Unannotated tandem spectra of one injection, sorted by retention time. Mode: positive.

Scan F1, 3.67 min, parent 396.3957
396.392:497
379.235:47
379.210:553
333.208:58
313.204:56
261.143:142
249.072:109
195.037:67
149.023:862
113.133:109
101.059:89
71.088:119
59.062:1000

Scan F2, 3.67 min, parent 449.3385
319.933:319
195.035:312
59.073:137
59.062:1000

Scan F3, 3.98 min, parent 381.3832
381.383:1000
364.341:182
364.310:136
364.262:182
364.191:45
363.334:182
336.336:349
321.219:43
321.008:342
302.993:166
302.926:124
278.995:80
278.960:637
260.987:38
260.957:769
258.954:77
240.996:111
239.001:295
233.000:109
218.976:106
216.955:210
200.973:169
195.037:233
190.951:329
172.943:752
154.936:119
98.973:47
59.060:55

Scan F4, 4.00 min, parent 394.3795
394.377:630
377.327:709
359.168:60
311.011:280
293.001:346
292.948:41
274.939:92
250.996:94
232.984:339
205.113:80
195.124:432
187.111:43
150.023:107
133.082:64
89.060:165
85.074:44
59.063:1000

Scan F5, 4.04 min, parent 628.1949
628.194:639
611.167:42
593.156:68
445.120:258
429.091:127
371.101:1000
359.035:40
355.070:822
341.017:158
297.084:73
285.010:41
281.052:164
267.000:123
223.063:211

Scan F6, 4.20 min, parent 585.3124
585.315:225
299.137:57
195.036:1000
116.968:115

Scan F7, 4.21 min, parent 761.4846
761.485:1000
744.455:132
219.175:844
179.107:50

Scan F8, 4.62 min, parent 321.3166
321.314:1000
107.088:43
83.087:13
71.090:35
69.077:52

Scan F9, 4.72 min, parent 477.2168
477.217:57
417.159:1000
361.099:396
335.176:521
305.034:148
279.114:227
271.206:145
223.052:141
215.143:93

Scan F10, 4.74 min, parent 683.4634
683.458:1000
59.062:93

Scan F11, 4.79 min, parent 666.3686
666.370:1000
621.311:957
565.248:75
509.184:103

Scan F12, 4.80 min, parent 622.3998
566.253:750
565.248:104
510.190:1000
509.186:338
454.127:244
453.124:146
434.158:53
433.157:42
336.181:149
335.177:97
280.118:106
279.115:128
272.210:96
271.206:70
224.055:77
223.052:175

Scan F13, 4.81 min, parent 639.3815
622.314:1000
621.312:90
566.253:366
565.250:81
510.190:331
509.188:188
454.129:105
453.125:72
336.182:78
335.179:63
280.119:48
279.116:60
272.210:46
223.053:57

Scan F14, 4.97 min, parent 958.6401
621.316:1000
565.256:48
565.240:76
509.189:117
338.342:126

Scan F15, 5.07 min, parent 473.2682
473.264:1000
417.166:106
417.154:30
390.964:44
279.092:194
195.034:268
59.062:142

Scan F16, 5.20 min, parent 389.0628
371.057:203
195.036:1000
116.968:284

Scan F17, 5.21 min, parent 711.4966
711.500:1000
670.228:113
184.079:59
59.066:17

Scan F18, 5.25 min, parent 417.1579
417.163:1000
400.266:52
386.770:29
366.251:88
361.105:43
357.751:81
357.251:667
348.748:28
348.245:288
335.177:55
305.036:46
279.116:44
236.238:32
229.007:54
223.049:42
184.072:81
180.959:40
162.946:41
147.118:79

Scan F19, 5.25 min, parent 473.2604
473.265:1000
279.096:153
237.091:66
195.037:208
147.016:17
116.974:56
59.062:179

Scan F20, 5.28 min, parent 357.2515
357.251:747
348.244:307
340.357:1000
315.960:192
296.188:82
295.063:62
254.142:76
240.023:74
236.910:55
220.920:89
162.945:134
130.892:69
59.063:136

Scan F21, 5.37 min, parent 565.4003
565.406:229
371.054:1000
363.275:53
329.006:187
310.994:76
203.143:51
195.035:264
116.968:50

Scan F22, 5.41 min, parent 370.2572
370.257:1000
361.253:305
353.349:33
353.308:33
335.296:24
328.291:24
325.335:58
325.284:16
324.329:14
262.258:99
240.031:34
227.168:20
222.890:20
222.785:20
195.036:12
180.963:63
162.947:109
136.929:16
123.120:15
118.922:64
86.097:12
59.060:21

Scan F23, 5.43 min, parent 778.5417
778.538:1000
776.007:10
743.190:41
719.456:10
505.101:32
504.106:14
447.113:33
446.124:12
445.127:12
431.085:27
430.093:21
429.086:24
373.114:17
373.095:28
372.105:36
371.099:38
357.066:63
356.065:31
355.070:50
343.016:20
341.022:20
299.071:24
297.085:17
283.050:20
282.050:13
281.053:22
267.002:15
184.073:177

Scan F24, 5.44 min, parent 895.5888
895.580:242
701.560:1000
184.072:177

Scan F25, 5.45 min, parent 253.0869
195.037:1000
134.979:55
116.968:585
59.063:479

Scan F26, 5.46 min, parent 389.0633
389.067:74
371.053:160
195.036:1000
116.968:331

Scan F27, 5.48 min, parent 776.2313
776.232:1000
741.198:45
741.177:121
723.532:87
519.144:99
503.113:201
445.124:259
445.106:143
429.092:218
415.047:54
415.024:20
389.119:20
371.103:426
355.068:379
341.027:72
341.012:110
299.055:23
297.086:40
281.054:218
267.002:62
225.051:40
223.067:105
149.044:24

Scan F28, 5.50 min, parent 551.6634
533.529:160
469.356:150
469.321:601
431.318:720
413.321:423
239.146:322
166.101:358
59.080:160
59.062:1000

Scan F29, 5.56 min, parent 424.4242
424.426:811
407.381:46
407.339:183
407.321:244
407.285:76
407.257:336
389.310:60
389.289:45
379.221:88
364.257:534
364.199:144
355.755:43
355.251:100
325.290:55
239.166:105
239.151:486
230.247:322
217.142:67
195.029:85
183.157:41
177.114:40
149.021:259
133.091:113
133.082:52
89.061:43
59.062:1000

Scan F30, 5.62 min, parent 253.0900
253.094:85
195.037:1000
134.978:59
116.968:536
59.063:412

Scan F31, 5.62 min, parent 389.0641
389.066:96
371.056:225
195.036:1000
116.968:255

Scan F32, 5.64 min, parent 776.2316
776.235:1000
741.196:140
519.144:51
503.110:172
445.142:28
445.115:187
429.090:170
415.039:22
389.103:39
371.099:487
355.069:424
341.017:122
299.062:63
297.088:81
285.011:27
281.051:151
268.975:22
267.007:81
266.994:42
223.063:65
185.075:23
184.074:292

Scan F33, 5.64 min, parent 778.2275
778.230:1000
776.044:39
743.198:133
521.149:38
505.123:44
505.101:85
503.114:43
447.118:96
446.116:101
445.122:68
431.085:111
429.093:34
373.098:220
372.107:80
371.091:76
361.029:47
357.084:47
357.067:131
356.068:146
355.072:176
343.010:39
341.018:89
299.072:53
282.056:37
281.049:73
269.000:36
184.073:680
149.044:39

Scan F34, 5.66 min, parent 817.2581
817.261:1000
800.491:35
758.612:34
652.454:16
528.464:42
318.184:22
219.174:105
196.042:9
195.035:9
179.099:60
59.062:198

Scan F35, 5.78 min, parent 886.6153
886.622:1000
828.561:80
826.490:34
822.486:79
822.468:185
449.134:42
220.181:18
103.089:75
102.090:17
100.111:12

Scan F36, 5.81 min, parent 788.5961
730.589:40
730.541:1000
184.074:272

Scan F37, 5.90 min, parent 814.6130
814.606:216
756.559:1000
184.073:106

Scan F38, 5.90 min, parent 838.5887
780.552:1000
184.074:119

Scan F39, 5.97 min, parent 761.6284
761.622:116
703.573:1000
184.074:302

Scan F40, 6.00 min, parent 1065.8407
1065.845:594
725.554:648
704.567:68
703.573:1000
666.483:83
184.074:118

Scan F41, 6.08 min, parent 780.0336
720.464:250
596.469:237
574.489:53
184.074:1000

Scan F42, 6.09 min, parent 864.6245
864.626:175
806.571:1000
184.074:108

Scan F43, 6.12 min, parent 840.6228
840.619:196
782.569:1000
184.074:122

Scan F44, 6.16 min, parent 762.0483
762.043:712
703.576:1000
502.327:80
184.074:438

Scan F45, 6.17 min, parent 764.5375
706.647:46
706.538:1000
623.501:794
579.531:337
184.074:456

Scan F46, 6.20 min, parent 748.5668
748.567:1000
746.154:28
731.512:14
719.022:20
690.534:58
607.521:54
607.499:31
528.511:23
387.277:9
385.275:17
364.244:10
362.248:10
185.077:52
184.073:117

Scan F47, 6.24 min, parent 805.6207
805.616:1000
787.614:15
782.564:59
746.479:74
745.475:16
622.486:72
621.478:18
600.498:16
184.073:279

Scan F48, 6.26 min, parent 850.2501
850.250:1000
815.212:105
503.113:27
503.095:15
445.117:149
429.090:120
371.104:275
359.027:16
355.070:346
341.020:78
299.064:15
297.083:23
281.051:79
266.996:33
223.063:41

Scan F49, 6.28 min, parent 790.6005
756.549:60
732.552:1000
369.352:51
184.074:188

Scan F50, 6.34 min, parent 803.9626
784.575:141
783.572:1000
782.569:979
184.074:491

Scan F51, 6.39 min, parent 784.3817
186.078:73
185.077:238
184.074:1000

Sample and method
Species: Homo sapiens
Treatment: aromatase inhibitor therapy
Clinical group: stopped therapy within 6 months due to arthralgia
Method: positive mode
Material: serum
Time: 3 months
Title: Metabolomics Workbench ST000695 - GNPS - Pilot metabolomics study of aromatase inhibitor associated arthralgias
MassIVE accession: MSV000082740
